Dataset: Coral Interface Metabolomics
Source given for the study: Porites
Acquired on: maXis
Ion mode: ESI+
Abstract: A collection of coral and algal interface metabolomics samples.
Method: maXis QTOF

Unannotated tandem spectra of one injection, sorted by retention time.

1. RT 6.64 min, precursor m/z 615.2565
Very strong [>50%] | 337.100
Strong [15-50%] | 335.119
Medium [4-15%] | 115.991, 124.022, 141.164, 164.928, 168.034, 203.093, 208.082, 227.189, 283.215, 291.077, 294.253, 296.892, 302.150, 328.850, 335.840, 337.047, 338.108, 339.094, 340.964, 351.897, 365.099, 371.175, 372.160, 375.150, 396.003, 424.845, 432.707, 437.105, 438.665, 443.165, 462.846, 501.089, 546.602, 565.066

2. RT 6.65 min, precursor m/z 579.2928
Very strong [>50%] | 301.138
Strong [15-50%] | 302.142
Medium [4-15%] | 90.961, 107.955, 150.019, 161.826, 197.191, 226.964, 245.071, 245.267, 254.817, 299.177, 303.140, 306.795, 309.025, 317.055, 325.076, 328.955, 346.866, 368.209, 423.098, 443.052, 546.240
Weak [<4%] | 111.017, 123.070, 210.117, 253.058, 301.223, 301.340, 304.145, 337.004, 342.161, 345.080, 364.720, 434.214, 491.823

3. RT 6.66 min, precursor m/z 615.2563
Very strong [>50%] | 337.101
Strong [15-50%] | 338.107, 371.158
Medium [4-15%] | 144.165, 178.017, 268.260, 279.148, 301.143, 302.138, 321.833, 328.191, 333.136, 335.124, 336.158, 339.129, 341.199, 342.165, 344.209, 375.419, 378.983, 381.759, 403.878, 407.895, 414.923, 422.121, 445.000, 468.168, 475.314, 481.156, 486.206, 501.191, 503.236, 503.379, 523.648, 580.145, 603.750

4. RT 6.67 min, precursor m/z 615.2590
Very strong [>50%] | 337.106
Strong [15-50%] | 338.103
Medium [4-15%] | 149.010, 166.038, 168.031, 197.023, 210.979, 227.195, 253.008, 265.101, 277.196, 302.142, 319.214, 330.767, 335.128, 335.910, 336.190, 339.107, 339.179, 352.979, 371.160, 374.738, 389.174, 407.976, 409.177, 457.954, 477.162, 482.671, 497.083, 515.384, 517.996, 540.614, 540.887, 566.177, 581.237, 584.366

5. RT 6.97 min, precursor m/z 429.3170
Very strong [>50%] | 429.316
Strong [15-50%] | 161.030, 204.154, 258.859, 274.870, 324.320, 325.325, 371.162
Medium [4-15%] | 109.087, 123.030, 134.013, 143.076, 143.095, 164.913, 189.000, 191.977, 201.014, 209.872, 235.122, 246.124, 256.864, 257.144, 259.144, 269.146, 283.101, 295.092, 300.109, 316.771, 324.359, 326.331, 344.139, 347.214, 366.795, 369.201, 423.172, 427.315

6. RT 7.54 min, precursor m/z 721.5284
Very strong [>50%] | 204.036
Medium [4-15%] | 106.054, 188.945, 191.903, 203.981, 205.040, 205.067, 211.095, 255.054, 350.925, 352.914, 400.006
Weak [<4%] | 105.935, 124.066, 151.002, 186.943, 193.902, 198.855, 203.887, 213.885, 289.867, 312.828, 329.052, 331.175, 345.960, 347.957, 372.741, 373.165, 374.744, 474.672, 487.008, 554.096, 595.019, 689.100, 703.535

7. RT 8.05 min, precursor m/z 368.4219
Very strong [>50%] | 368.423
Medium [4-15%] | 93.033, 111.102, 151.000, 155.097, 159.149, 169.085, 174.066, 177.082, 177.188, 230.099, 230.129, 245.112, 324.331, 325.323, 329.824, 334.167

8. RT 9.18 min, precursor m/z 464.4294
Very strong [>50%] | 97.053, 98.052, 111.071, 123.109, 126.016, 179.961, 194.099, 196.853, 203.057, 223.156, 235.116, 238.156, 244.832, 247.079, 279.105, 279.148, 293.126, 323.143, 339.131, 410.263
Strong [15-50%] | 234.072, 239.982, 242.275, 291.158, 366.141, 389.244, 413.147, 417.230, 462.401

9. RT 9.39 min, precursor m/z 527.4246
Very strong [>50%] | 527.428
Medium [4-15%] | 95.073, 99.067, 128.060, 138.898, 189.071, 196.853, 198.867, 203.142, 211.046, 216.089, 221.186, 225.067, 225.150, 230.142, 238.942, 243.139, 247.092, 250.211, 253.102, 253.261, 256.809, 280.875, 283.111, 314.910, 316.771, 324.177, 327.194, 337.091, 369.144, 387.219, 408.791, 525.583
Weak [<4%] | 334.203, 381.335, 520.305

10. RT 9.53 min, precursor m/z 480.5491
Very strong [>50%] | 480.551
Strong [15-50%] | 337.100
Medium [4-15%] | 90.053, 104.094, 136.050, 150.065, 162.981, 164.077, 167.054, 184.883, 185.876, 228.263, 229.039, 229.270, 231.128, 242.836, 244.850, 256.293, 270.315, 280.778, 289.208, 293.099, 309.239, 321.748, 337.785, 338.105, 344.216, 359.157, 454.981, 478.235
Weak [<4%] | 70.046, 162.043, 244.086, 256.263, 279.109, 304.007

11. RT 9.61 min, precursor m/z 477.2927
Very strong [>50%] | 179.093, 253.035, 256.290
Strong [15-50%] | 77.027, 80.935, 98.906, 123.030, 124.075, 133.070, 138.896, 140.892, 146.993, 149.080, 151.890, 162.892, 191.080, 196.858, 200.971, 212.037, 221.094, 233.181, 250.154, 254.819, 266.832, 289.133, 306.333, 309.092, 310.109, 313.113, 351.169, 375.183, 382.924, 429.293, 475.282, 475.314, 475.408

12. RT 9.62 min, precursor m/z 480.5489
Very strong [>50%] | 480.550
Medium [4-15%] | 89.044, 97.053, 124.073, 133.096, 163.140, 167.041, 179.133, 184.075, 184.879, 196.864, 229.231, 229.264, 232.999, 237.096, 242.277, 242.842, 254.096, 256.252, 272.072, 276.805, 278.972, 299.091, 301.167, 310.099, 324.173, 326.331, 327.032, 333.146, 337.110, 339.987, 346.798, 371.853, 376.054, 378.054, 441.287

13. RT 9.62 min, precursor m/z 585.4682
Very strong [>50%] | 585.468
Medium [4-15%] | 117.075, 151.095, 158.114, 159.061, 168.029, 169.015, 171.016, 177.114, 181.069, 184.067, 184.885, 193.047, 200.856, 206.082, 213.118, 242.275, 258.817, 260.807, 276.028, 282.272, 288.343, 290.951, 297.220, 298.280, 315.174, 337.105, 371.155, 434.698, 437.496, 442.302, 481.413, 503.463, 505.079, 517.014, 582.550

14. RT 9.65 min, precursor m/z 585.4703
Very strong [>50%] | 585.471
Medium [4-15%] | 109.067, 133.077, 146.028, 147.008, 150.053, 167.087, 175.954, 177.056, 205.064, 205.192, 207.998, 217.063, 221.132, 231.170, 240.848, 250.167, 252.035, 256.816, 259.070, 267.118, 283.258, 284.904, 295.103, 312.164, 323.150, 342.871, 361.152, 371.156, 372.214, 405.778, 432.161, 440.345, 459.329, 466.119, 546.388

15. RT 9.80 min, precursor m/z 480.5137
Very strong [>50%] | 480.516
Strong [15-50%] | 184.882, 284.278, 337.100
Medium [4-15%] | 80.930, 101.070, 144.935, 160.904, 164.918, 167.072, 168.032, 190.049, 207.125, 221.035, 228.218, 229.240, 230.072, 233.109, 234.109, 243.229, 253.030, 256.253, 256.291, 257.263, 264.151, 279.155, 284.817, 286.298, 286.830, 290.213, 340.362, 343.148, 354.370, 366.115, 372.183, 402.231

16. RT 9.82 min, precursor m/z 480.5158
Very strong [>50%] | 480.516
Strong [15-50%] | 100.073, 167.077, 184.882, 190.011, 205.039, 249.162, 337.102, 338.109
Medium [4-15%] | 102.043, 109.094, 110.897, 138.896, 140.895, 151.002, 189.006, 196.859, 197.196, 228.220, 247.120, 255.074, 256.256, 265.905, 276.025, 284.827, 301.896, 304.128, 306.115, 307.009, 312.829, 378.299, 394.249, 399.290, 418.185, 420.314, 446.919

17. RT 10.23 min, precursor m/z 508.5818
Very strong [>50%] | 508.582
Medium [4-15%] | 89.048, 138.896, 147.104, 181.041, 182.885, 184.876, 196.859, 205.070, 211.040, 211.086, 215.056, 225.118, 227.124, 245.056, 251.969, 270.309, 278.913, 293.146, 319.200, 324.360, 335.805, 342.754, 365.148, 368.168, 374.977, 391.145, 397.790, 415.803, 418.743, 449.225, 450.333, 469.370, 473.284, 505.341, 506.157

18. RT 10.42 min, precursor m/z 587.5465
Very strong [>50%] | 587.541
Strong [15-50%] | 191.058
Medium [4-15%] | 74.069, 80.946, 117.084, 131.837, 140.070, 140.892, 167.915, 170.953, 182.885, 184.877, 197.076, 198.250, 200.861, 205.147, 213.002, 216.919, 233.911, 242.941, 243.096, 254.821, 255.114, 256.823, 267.082, 277.208, 287.166, 311.795, 373.903, 445.225, 448.663, 459.311, 471.330, 549.267, 584.768, 585.456

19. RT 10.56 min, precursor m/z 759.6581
Very strong [>50%] | 490.653, 546.609, 548.611
Strong [15-50%] | 97.015, 138.896, 215.110, 254.826, 255.114, 256.821, 291.185, 372.731, 374.733, 428.692, 430.698, 430.781, 432.696, 434.693, 488.657, 489.715, 550.614, 587.539, 588.547, 602.567, 604.696
Medium [4-15%] | 80.932, 115.064, 147.109, 168.031, 175.143, 196.864, 273.994, 314.775, 357.068, 359.864, 364.833, 558.013

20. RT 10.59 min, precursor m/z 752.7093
Very strong [>50%] | 430.696, 432.691, 434.691, 488.656
Strong [15-50%] | 117.086, 254.818, 256.818, 314.777, 316.775, 370.742, 372.731, 374.737, 425.737, 427.734, 428.697, 483.693, 485.694, 486.658, 487.692, 489.697, 490.653, 492.655
Medium [4-15%] | 175.140, 202.103, 258.805, 289.898, 291.202, 325.219, 354.938, 372.804, 375.319, 436.686, 540.692, 544.619, 587.549, 645.232

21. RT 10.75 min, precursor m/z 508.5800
Very strong [>50%] | 508.581
Strong [15-50%] | 132.068
Medium [4-15%] | 103.998, 106.988, 135.068, 136.029, 145.927, 149.044, 154.044, 184.882, 190.076, 198.852, 208.876, 213.002, 220.955, 248.158, 248.810, 256.293, 262.109, 271.109, 275.163, 285.333, 334.119, 337.102, 367.724, 377.018, 384.193, 391.997, 399.177, 419.237, 447.169, 464.522, 465.513, 473.140, 505.320, 506.346

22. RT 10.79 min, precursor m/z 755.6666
Very strong [>50%] | 430.694, 432.694, 434.688, 486.659, 488.654, 490.650
Strong [15-50%] | 196.861, 198.859, 200.124, 254.818, 256.821, 349.239, 372.740, 374.736, 376.726, 378.728, 428.698, 436.687, 487.693, 544.624, 545.654, 546.616
Medium [4-15%] | 97.061, 145.091, 164.885, 176.135, 185.072, 191.056, 191.125, 241.206, 258.811, 264.028, 307.263, 383.364, 485.705, 506.685

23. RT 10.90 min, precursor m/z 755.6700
Very strong [>50%] | 432.692, 488.656, 490.655
Strong [15-50%] | 254.820, 370.753, 428.702, 430.697, 432.750, 434.695, 436.686, 485.703, 486.662, 492.658, 546.614
Medium [4-15%] | 65.975, 89.050, 155.172, 198.855, 207.100, 211.090, 238.851, 256.821, 272.789, 339.154, 372.739, 409.263, 413.213, 429.757, 430.743, 436.446, 483.696, 488.766, 544.691, 573.663, 697.414, 702.642

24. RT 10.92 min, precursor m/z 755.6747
Very strong [>50%] | 430.697, 432.691, 488.658, 490.653
Strong [15-50%] | 191.007, 198.854, 233.026, 251.162, 254.821, 370.734, 372.738, 374.733, 434.688, 485.696, 486.662, 492.650, 546.614
Medium [4-15%] | 82.926, 181.025, 189.050, 195.859, 196.858, 210.071, 231.087, 241.046, 256.821, 258.809, 280.906, 330.750, 373.768, 376.737, 378.980, 431.720, 431.750, 436.684, 543.662

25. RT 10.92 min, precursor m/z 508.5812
Very strong [>50%] | 508.583
Strong [15-50%] | 90.966, 148.945, 163.141, 217.049, 226.211, 247.140, 253.259, 254.243, 258.824, 271.271, 279.179, 282.278, 299.303, 300.817, 465.533
Medium [4-15%] | 112.881, 162.041, 162.107, 168.030, 191.004, 228.222, 241.099, 261.091, 272.272, 281.293, 283.282, 289.290, 305.010, 337.104, 367.288, 395.206, 426.198, 461.566, 506.275, 506.481

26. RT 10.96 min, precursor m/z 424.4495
Very strong [>50%] | 424.448
Strong [15-50%] | 200.192
Medium [4-15%] | 120.975, 125.023, 130.113, 138.892, 139.065, 140.099, 140.904, 161.965, 162.971, 172.170, 174.200, 176.028, 179.098, 194.016, 198.864, 200.231, 208.885, 212.130, 213.012, 228.224, 229.219, 237.105, 256.260, 274.123, 281.088, 284.297, 321.167, 362.170, 368.198, 371.846, 379.173, 405.799, 421.897, 422.146

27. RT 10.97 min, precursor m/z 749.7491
Very strong [>50%] | 428.701, 430.694
Strong [15-50%] | 205.133, 254.827, 256.820, 314.775, 368.412, 369.780, 371.777, 372.739, 374.735, 376.731, 425.743, 427.733, 429.739, 431.761, 432.693, 480.741, 483.695, 485.693, 488.653, 510.559
Medium [4-15%] | 147.003, 151.998, 177.106, 217.046, 233.091, 273.978, 283.266, 367.790, 423.734, 432.752, 482.750, 486.655, 507.379, 633.487

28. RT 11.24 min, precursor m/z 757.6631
Very strong [>50%] | 430.695, 486.663, 488.652, 490.653, 546.614
Strong [15-50%] | 196.854, 198.849, 211.054, 233.072, 254.823, 256.813, 265.159, 284.199, 314.786, 322.829, 372.734, 374.728, 383.738, 405.114, 428.695, 429.022, 432.699, 434.683, 436.681, 466.810, 489.694, 544.618, 544.721, 548.611
Medium [4-15%] | 258.809, 351.132, 358.035, 376.739, 395.189, 411.198, 546.709

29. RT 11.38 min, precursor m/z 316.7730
Very strong [>50%] | 82.928, 112.876, 198.852, 231.125, 244.138, 315.176
Strong [15-50%] | 80.938, 130.054, 132.977, 140.893, 169.080, 196.862, 198.984, 204.104, 212.098, 213.096, 214.051, 214.112, 232.145, 237.105, 255.109, 255.992, 256.108, 256.183, 257.124, 258.898, 278.137, 296.057, 298.171, 314.346

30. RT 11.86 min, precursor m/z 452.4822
Very strong [>50%] | 452.480
Strong [15-50%] | 80.934, 88.060, 90.964, 104.002, 126.117, 134.008, 138.901, 158.953, 162.991, 176.065, 180.100, 190.990, 198.853, 200.853, 216.914, 228.233, 230.237, 242.281, 242.842, 253.118, 265.101, 267.112, 278.189, 279.105, 309.161, 319.079, 319.164, 395.204
Medium [4-15%] | 140.890, 256.257, 312.782, 340.347
